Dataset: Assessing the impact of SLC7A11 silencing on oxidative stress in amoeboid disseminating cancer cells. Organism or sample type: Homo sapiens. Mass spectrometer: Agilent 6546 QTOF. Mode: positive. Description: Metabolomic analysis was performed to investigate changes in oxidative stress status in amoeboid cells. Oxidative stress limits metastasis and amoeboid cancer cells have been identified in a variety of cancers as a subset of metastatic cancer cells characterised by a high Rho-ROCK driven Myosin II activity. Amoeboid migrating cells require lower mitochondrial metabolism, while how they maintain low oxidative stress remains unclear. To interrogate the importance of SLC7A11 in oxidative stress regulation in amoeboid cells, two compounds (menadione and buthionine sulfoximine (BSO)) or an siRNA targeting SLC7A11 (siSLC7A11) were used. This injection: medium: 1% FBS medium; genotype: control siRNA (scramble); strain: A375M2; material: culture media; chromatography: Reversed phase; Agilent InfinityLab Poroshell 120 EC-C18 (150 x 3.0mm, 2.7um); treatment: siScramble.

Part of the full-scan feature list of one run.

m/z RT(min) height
659.158 9.36 1.2e4
835.120 9.36 9.7e3
665.173 9.36 8.1e3
925.231 9.36 7.6e3
740.190 9.36 7.2e3
372.173 9.36 6.8e3
740.390 9.36 6.5e3
316.209 9.38 2.7e4
330.082 9.38 1.6e4
180.929 9.38 1.1e4
501.312 9.38 1.0e4
434.123 9.38 9.2e3
660.147 9.38 8.0e3
497.187 9.38 7.7e3
126.935 9.38 6.5e3
114.090 9.40 2.6e4
102.925 9.40 2.0e4
620.208 9.40 1.1e4
298.868 9.40 9.2e3
690.227 9.41 2.6e4
116.940 9.41 1.8e4
477.226 9.41 8.7e3
425.210 9.41 8.4e3
712.207 9.41 8.0e3
367.122 9.41 6.7e3
256.113 9.41 6.4e3
187.095 9.43 3.8e4
243.085 9.43 2.7e4
351.090 9.43 1.9e4
521.035 9.43 1.5e4
406.169 9.43 1.4e4
345.077 9.43 1.3e4
407.263 9.43 7.6e3
415.094 9.43 6.6e3
501.174 9.45 3.3e4
523.154 9.45 2.9e4
506.291 9.45 2.8e4
635.226 9.45 2.7e4
369.110 9.45 1.8e4
605.149 9.45 1.7e4
